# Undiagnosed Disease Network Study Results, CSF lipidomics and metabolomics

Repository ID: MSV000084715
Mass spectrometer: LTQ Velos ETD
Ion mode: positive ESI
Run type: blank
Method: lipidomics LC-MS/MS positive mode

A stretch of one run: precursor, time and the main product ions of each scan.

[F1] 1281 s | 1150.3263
strong (>30%): 1115.2273
medium (5-30%): 343.1326 355.0731 356.0922 357.0091 371.1832 372.2964 429.0431 430.2271 503.1600 505.0082 1099.2211 1113.7850
weak (<5%): 269.1531 281.0358 301.0083 340.9742 358.1415 373.0618 431.1188 578.0991 595.1132 655.1607 876.5244 877.3555 1088.4388 1097.9723 1113.1210

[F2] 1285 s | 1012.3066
strong (>30%): 237.0800 281.0519 285.0102 341.0187 355.0707 359.0295
medium (5-30%): 149.0452 207.0321 221.0847 223.0643 225.0432 266.9997 299.0623 415.0370 429.0911
weak (<5%): 147.0657 163.0612 207.0696 311.0979 324.9877 326.9658 344.9757 371.1001

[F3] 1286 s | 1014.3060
strong (>30%): 149.0451 237.0802 281.0521 285.0106 341.0185 355.0709 356.0713 357.0683
medium (5-30%): 147.0664 221.0849 223.0632 225.0447 238.0810 239.0771 267.0000 282.0527 283.0518 286.0117 287.0081 299.0629 300.0617 342.0193 343.0158 359.0308 360.0309 361.0281 415.0436 755.6266

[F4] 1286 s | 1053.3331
strong (>30%): 284.9367 757.5015 758.3564 832.4078 877.9100 892.3422 966.1938 984.7415 992.5803 1018.5148 1029.7661 1035.8428
medium (5-30%): 311.1054 324.9312 354.9668 426.4128 429.1808 503.2358 564.2284 577.0324 790.2939 844.5934 852.3242 877.1432 936.7130 996.1122 1005.9692 1010.5572

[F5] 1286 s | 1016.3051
strong (>30%): 149.0449 237.0800 238.0813 239.0774 281.0515 283.0484 285.0110 287.0078 341.0176 342.0171 343.0144 355.0704 356.0715 357.0685 361.0257
medium (5-30%): 223.0640 267.0013 268.0020 282.0535 286.0114 299.0612 300.0619 301.0590 344.0157 358.0689 359.0317 359.0701 360.0299

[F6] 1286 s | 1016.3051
strong (>30%): 966.4597 967.2592
medium (5-30%): 281.0235 283.0853 355.1624 356.0349 357.1253 373.0732 429.0613 430.0706 431.0936 432.0699 433.0856 447.1201 503.2044 504.1418 505.1200 506.1174 507.0809 951.0208 965.4772 981.2874
weak (<5%): 282.0637 343.0649 358.1011 372.0797 728.2051 980.6088

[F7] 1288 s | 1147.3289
strong (>30%): 1113.2734
medium (5-30%): 355.0936 372.0819 429.1520 430.0905 447.1615 505.1412 577.2896 579.2443 800.8538 998.3020 1097.0132 1105.5463 1112.4889
weak (<5%): 267.0960 283.1116 343.1123 357.0654 371.1688 445.0248 503.1531 504.1961 873.0527 891.4680 1109.9836 1111.4827

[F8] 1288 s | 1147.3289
strong (>30%): 429.0829 430.1675 1111.6787 1112.4216
medium (5-30%): 355.2187 356.2410 371.2071 372.1230 446.2933 503.2911 577.2019 1095.7297 1110.5237
weak (<5%): 295.3033 298.9067 324.9469 342.1830 345.1047 359.1480 504.1740 578.4178 925.6003 974.2522 1113.3087

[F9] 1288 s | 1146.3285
strong (>30%): 429.1684 1111.3477
medium (5-30%): 267.0913 341.0784 355.1371 371.1273 415.1509 503.1699 651.1279 740.8038 1094.1755 1109.8538
weak (<5%): 281.1786 359.2667 429.8508 445.3083 502.2126 577.4290 667.2714 873.0707 962.4736 1095.4386

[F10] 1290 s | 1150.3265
strong (>30%): 429.0765 893.2060 1115.3416
medium (5-30%): 297.2600 299.2160 341.2516 355.1709 356.3466 358.2113 431.1787 432.1220 433.2625 507.4863 577.9901 580.9388 876.3221 894.4344 1009.8237 1065.5613 1104.8496 1106.0820 1113.9095
weak (<5%): 371.0317 505.4225 655.2402 831.5639 1087.4001

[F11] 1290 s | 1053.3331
strong (>30%): 965.1265 995.1075 1011.0656
medium (5-30%): 756.9966 891.1291 907.1065 921.0455 922.2828 968.2245 969.0511 979.1445 993.2755 1018.4259 1035.1023 1035.7745 1051.2184
weak (<5%): 488.1121 520.4534 559.3539 707.3742 709.1505 766.7633 767.9511 852.7036 948.8054 969.7812 1012.3300 1017.3022

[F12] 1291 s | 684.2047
strong (>30%): 221.0851 341.0190 355.0712 359.0298 429.0902
medium (5-30%): 147.0662 149.0454 207.0331 223.0644 225.0437 239.0959 266.9999 281.0522 285.0108 299.0627 400.9859 475.0051
weak (<5%): 167.0558 209.0125 295.1043 324.9873 415.0385 418.9966 489.0574

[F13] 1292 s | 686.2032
strong (>30%): 149.0453 221.0850 225.0437 341.0188 342.0193 343.0165 355.0710 356.0717 357.0687 359.0297 360.0302 361.0273 431.0880
medium (5-30%): 147.0660 207.0328 222.0857 223.0804 227.0398 239.0959 266.9997 281.0519 283.0495 285.0105 287.0078 299.0623 402.9834 429.0905 430.0904

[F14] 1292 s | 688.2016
strong (>30%): 149.0454 221.0850 223.0812 341.0190 342.0196 343.0167 344.0169 345.0147 357.0690 361.0273 431.0879
medium (5-30%): 151.0421 222.0857 225.0440 226.0442 227.0399 283.0495 287.0081 355.0710 356.0717 358.0695 359.0618 360.0305 362.0277 363.0252 402.9841 432.0886 433.0867

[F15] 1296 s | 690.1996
strong (>30%): 149.0452 221.0848 223.0815 227.0403 343.0165 344.0169 345.0146 346.0145 357.0683 358.0691 359.0652 361.0281 362.0273 363.0250 433.0863
medium (5-30%): 151.0421 222.0863 224.0820 225.0440 283.0490 342.0195 347.0125 360.0359 360.0614 364.0243 431.0879 432.0878 434.0836

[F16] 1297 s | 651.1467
strong (>30%): 221.1592 355.0211 415.0663 429.0812 489.1414 591.2546 593.1884 633.5306
medium (5-30%): 295.2543 299.1667 366.1680 391.1247 431.3347 469.5233 496.8777 532.9977 535.4952 551.1684 554.9216 563.1653 566.0260 569.3781 579.3232 607.4621 623.9208 629.6878 632.5913 634.8472

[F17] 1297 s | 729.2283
strong (>30%): 92.0117 125.1495 305.7038 354.2689 364.6642 371.1605 418.4154 494.8077 528.9101 541.5013 618.0546 633.6489

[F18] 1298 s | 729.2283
strong (>30%): 710.9402 711.7147 712.6876
medium (5-30%): 299.1858 337.3192 369.4120 411.7240 414.1097 438.7530 455.3254 456.5450 459.2770 469.5565 475.1900 511.1133 545.3477 565.6663 566.6291 599.3984 628.4734 644.3025 647.2397 667.7745 671.2960 683.4268 687.6945 692.8466 694.9741

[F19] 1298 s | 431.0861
strong (>30%): 343.0166 361.0273
medium (5-30%): 147.0663 149.0453 151.0420 326.9847 341.0186 342.0193 359.0303 360.0302 431.0883
weak (<5%): 150.0444 167.0561 225.0431 227.0413 311.2952

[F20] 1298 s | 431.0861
strong (>30%): 342.9851
medium (5-30%): 340.9990 342.0276 361.0138
weak (<5%): 359.1092

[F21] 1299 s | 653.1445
strong (>30%): 215.1863 221.1317 222.1996 223.1595 357.0948 395.0957 421.6541 431.1709 437.3334 439.5042 453.3157 490.1533 491.1376 503.8986 523.4858 552.1957 565.1847 568.3174 571.3230 576.7021 593.3919 595.1892 609.7995 617.4833 628.3390 634.1755 635.3548 636.5721

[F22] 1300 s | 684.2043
strong (>30%): 221.0852 341.0191 355.0713 359.0300 429.0903
medium (5-30%): 147.0663 149.0455 207.0333 223.0645 225.0438 239.0961 266.9998 281.0524 285.0110 299.0625 400.9861 475.0061
weak (<5%): 167.0562 295.1037 324.9875 415.0392 418.9965 489.0571

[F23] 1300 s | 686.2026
strong (>30%): 149.0454 221.0850 225.0438 341.0188 342.0194 343.0168 355.0713 356.0717 357.0691 359.0298 360.0305 361.0274 431.0884
medium (5-30%): 147.0662 207.0330 222.0848 223.0792 227.0396 239.0957 281.0525 283.0496 285.0109 287.0074 299.0632 402.9831 429.0901 430.0909 477.0025

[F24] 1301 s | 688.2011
strong (>30%): 149.0453 221.0849 223.0815 341.0191 342.0194 343.0164 344.0169 345.0148 357.0684 361.0265 431.0886 433.0865
medium (5-30%): 151.0418 222.0860 225.0436 227.0400 281.0533 283.0496 301.0573 355.0708 356.0712 358.0691 359.0364 360.0294 362.0275 363.0245 404.9813 432.0877

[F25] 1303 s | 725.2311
strong (>30%): 665.6443 690.5685 707.3618 716.9548
medium (5-30%): 224.2365 311.3229 355.8445 405.4243 469.4774 503.5496 537.2703 539.3293 567.1839 576.3753 624.3554 637.4091 640.2938 641.4783 648.6199 649.5342 664.7206 688.7382 689.5242 695.0438 708.6082 710.2231 712.7772 717.9395

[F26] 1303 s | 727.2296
strong (>30%): 374.3722 427.2645 453.3541 613.3201 639.1666 642.5908 668.4393 709.5300 710.4271 711.0687
medium (5-30%): 291.2122 295.3023 429.0925 542.8665 545.2966 550.4906 568.5707 595.6851 596.6841 607.4969 609.1610 645.4355 658.6650 667.3404 673.5361 685.2702 691.5850 698.4536

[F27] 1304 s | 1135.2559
strong (>30%): 600.3704 623.2772 992.3082 995.2969 1000.4241 1010.6048 1011.4351 1018.2594 1073.4745 1075.5679 1077.8468 1092.9221 1096.0194 1098.3865 1101.2466 1106.7269 1118.5507 1120.2375 1127.8148
medium (5-30%): 507.2720 729.0621 770.5039 921.3870 1050.7400 1051.5322 1069.5538 1091.7183 1105.8944

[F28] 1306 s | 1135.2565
strong (>30%): 581.1948 822.7096 920.2644 1027.1963 1046.9536 1050.3687 1075.4131 1091.7450 1099.6908 1100.4922 1117.9496
medium (5-30%): 358.3497 505.3463 667.9592 804.9933 905.4657 906.5073 909.9670 915.7051 928.7189 932.7975 949.5673 970.7211 1010.2903 1035.3157 1053.7831 1084.4630 1090.6483

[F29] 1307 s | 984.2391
strong (>30%): 281.0519 285.0107 341.0186 355.0707 356.0718 357.0689
medium (5-30%): 147.0657 149.0454 207.0320 221.0869 223.0643 225.0435 267.0002 267.9999 282.0528 283.0492 286.0101 287.0084 299.0620 300.0644 301.0602 342.0198 343.0171 359.0293 360.0285 361.0267 429.0914 431.0920

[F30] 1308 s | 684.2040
strong (>30%): 221.0851 341.0189 355.0711 359.0298 429.0902
medium (5-30%): 147.0660 149.0454 207.0330 223.0646 225.0437 239.0959 266.9999 281.0522 285.0108 299.0624 400.9859 475.0054
weak (<5%): 167.0560 295.1042 415.0371 418.9967 489.0565 595.9388

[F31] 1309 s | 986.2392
strong (>30%): 269.0942 282.0137 283.0250 299.0900 341.1036 342.0761 343.0771 355.0664 356.1293 357.0572 357.9785 371.0197 372.0802 373.0176 430.2596 445.0588 446.1333 447.2198 449.0900 521.1195 522.3955 863.1534 878.0709 879.1465 951.1827 969.0873
medium (5-30%): 431.1271 448.1583

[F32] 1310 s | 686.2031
strong (>30%): 149.0453 221.0852 225.0437 341.0187 342.0190 343.0168 355.0706 356.0715 357.0688 359.0294 360.0305 361.0276 431.0883
medium (5-30%): 147.0662 207.0329 222.0861 223.0804 227.0395 239.0954 267.0003 281.0521 283.0493 285.0102 299.0633 402.9829 429.0899 430.0915 477.0038

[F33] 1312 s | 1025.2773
strong (>30%): 311.3301 723.4996 893.5900 921.3998 923.1841 936.7599 938.2531 965.7195 967.0711 1008.0275
medium (5-30%): 423.2407 491.3155 537.2253 663.0575 707.0491 803.1103 848.9534 859.8792 863.9406 865.7718 938.9091 941.0465 964.8662 967.8004 987.5488 1004.2217 1006.8240 1011.8718

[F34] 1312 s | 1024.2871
strong (>30%): 311.3498 609.4306 669.2716 690.5234 698.5085 703.3884 743.0249 757.1119 792.4821 803.0531 831.1344 832.1027 920.4726 921.2714 925.3779 936.4330 937.2121 939.5077 940.1215 948.2798 961.5124 964.4010 987.6706 995.7715 1005.5544 1006.6212 1008.2847 1014.6578

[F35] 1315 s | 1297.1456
strong (>30%): 1263.0902
medium (5-30%): 1175.1162 1249.1283 1263.7959 1265.0814 1281.1466
weak (<5%): 1208.2885 1248.3929 1261.8909

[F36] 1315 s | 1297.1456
strong (>30%): 1262.0371
medium (5-30%): 1174.2212 1248.1041 1263.9890 1279.9237
weak (<5%): 1160.0514 1173.5646 1190.1715 1207.1498 1247.4366 1260.8920 1262.8644

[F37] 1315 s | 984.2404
strong (>30%): 281.0517 285.0115 355.0707 356.0706 357.0676
medium (5-30%): 94.9178 149.0450 221.0827 223.0645 225.0426 267.0006 268.9993 282.0518 283.0506 286.0085 287.0061 299.0634 300.0652 341.0181 342.0207 343.0152 359.0296 360.0312 391.1090 429.0936 430.9743 668.9485 888.9326

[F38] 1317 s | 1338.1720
strong (>30%): 1249.8601
medium (5-30%): 890.3584 953.4363 990.3750 1005.4988 1029.5994 1042.5630 1059.9106 1103.8099 1104.6873 1110.2388 1130.1451 1179.3149 1192.9890 1254.0031 1261.5295 1279.8961 1294.1056 1294.8607 1308.5697 1320.0798 1320.8180 1322.1434
weak (<5%): 1301.8141 1302.9890

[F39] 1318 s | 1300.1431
strong (>30%): 1265.0741
medium (5-30%): 1177.1182 1251.0699 1266.9698 1283.0256
weak (<5%): 1193.0046

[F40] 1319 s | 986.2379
strong (>30%): 878.9698
medium (5-30%): 847.2003 861.1774 863.2100 877.2137
weak (<5%): 862.5950

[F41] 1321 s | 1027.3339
strong (>30%): 964.3306 965.2783
medium (5-30%): 281.0439 341.0919 355.0701 356.0523 357.0532 429.0680 430.0862 431.0527 503.1446 504.0974 505.0964
weak (<5%): 267.0643 281.9979 283.0327 343.1020 371.0783 372.0927 373.0863 445.0376 446.1796 447.0776 521.1736 726.2365 727.2177 963.0468 993.1906

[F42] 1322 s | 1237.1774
strong (>30%): 1189.1199 1203.1390 1205.1165
medium (5-30%): 1100.3112 1101.0767 1115.0862 1188.4557 1202.4071 1203.9485 1220.5208 1221.1746
weak (<5%): 1027.0659 1114.0129 1131.0581

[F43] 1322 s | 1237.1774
strong (>30%): 1188.0443 1202.1757
medium (5-30%): 1100.1014 1114.2828 1201.5197 1203.4459 1204.2133 1220.1268
weak (<5%): 1026.0892 1099.1152 1113.5706 1129.9631 1218.9940

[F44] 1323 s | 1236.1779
strong (>30%): 1187.1010 1201.2197
medium (5-30%): 1099.1219 1113.1038 1200.5619 1202.5393 1203.1725 1219.2240
weak (<5%): 1025.0718 1129.2179 1218.3499

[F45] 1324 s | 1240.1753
strong (>30%): 1190.9048 1205.0076 1206.9363
medium (5-30%): 1102.0457 1102.9948 1117.1444 1222.4713 1223.1766
weak (<5%): 1100.8571 1116.3870 1132.8212 1207.6514

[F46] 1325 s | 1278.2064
strong (>30%): 300.2237 675.5850 876.7975 989.7773 1116.2460 1125.7087 1159.1343 1191.3324 1199.6008 1242.6552
medium (5-30%): 731.5754 749.3007 981.4681 1074.7639 1117.2981 1167.3358 1221.6321 1246.9102

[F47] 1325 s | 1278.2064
strong (>30%): 323.2597 396.4138 455.1465 792.4946 985.3283 1014.9651 1044.5735 1128.8903 1178.9489 1190.0327 1193.2623 1222.8419 1242.4821 1259.7341 1260.5938
medium (5-30%): 431.3622 1102.0782 1115.7640 1167.5992 1218.1073 1225.9274

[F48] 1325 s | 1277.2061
strong (>30%): 1115.2651 1127.1342 1189.1310 1202.4081 1218.7325 1234.0822 1241.3297 1258.6309 1260.0908
medium (5-30%): 316.2929 663.5195 711.1608 800.3250 802.9121 856.0157 875.4184 999.2622 1026.8230 1079.3871 1089.1866 1193.0649 1215.5280 1216.8621 1224.7798 1233.2690 1238.7561 1242.3464 1256.7892

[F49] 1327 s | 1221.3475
strong (>30%): 1187.1959
medium (5-30%): 280.9817 341.0820 355.0497 356.0518 429.1125 430.1027 431.1866 503.0340 504.2474 505.0115 1186.1396
weak (<5%): 325.0190 342.0095 357.0914 371.1747 372.1113 445.2080 446.1479 1170.7710 1171.3756 1184.5474

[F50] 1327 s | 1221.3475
strong (>30%): 355.0461 429.1424 1185.4575 1186.3661
medium (5-30%): 280.9576 341.0378 356.0883 371.1304 430.0145 445.0607 503.0970 504.1754 578.2434 947.5870 1170.3024 1184.4836
weak (<5%): 267.0095 282.0348 327.0653 342.0160 427.9735 577.5716 651.1775 652.3494 726.0765 948.3244 964.2216 1169.5081

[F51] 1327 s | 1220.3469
strong (>30%): 355.0446 429.0762 1185.1267
medium (5-30%): 281.1450 341.0509 371.0514 445.1605 503.0834 577.2433 651.1514 1168.7079 1183.2534 1183.9200
weak (<5%): 325.0388 815.2723 947.3976 963.2086 1185.8284
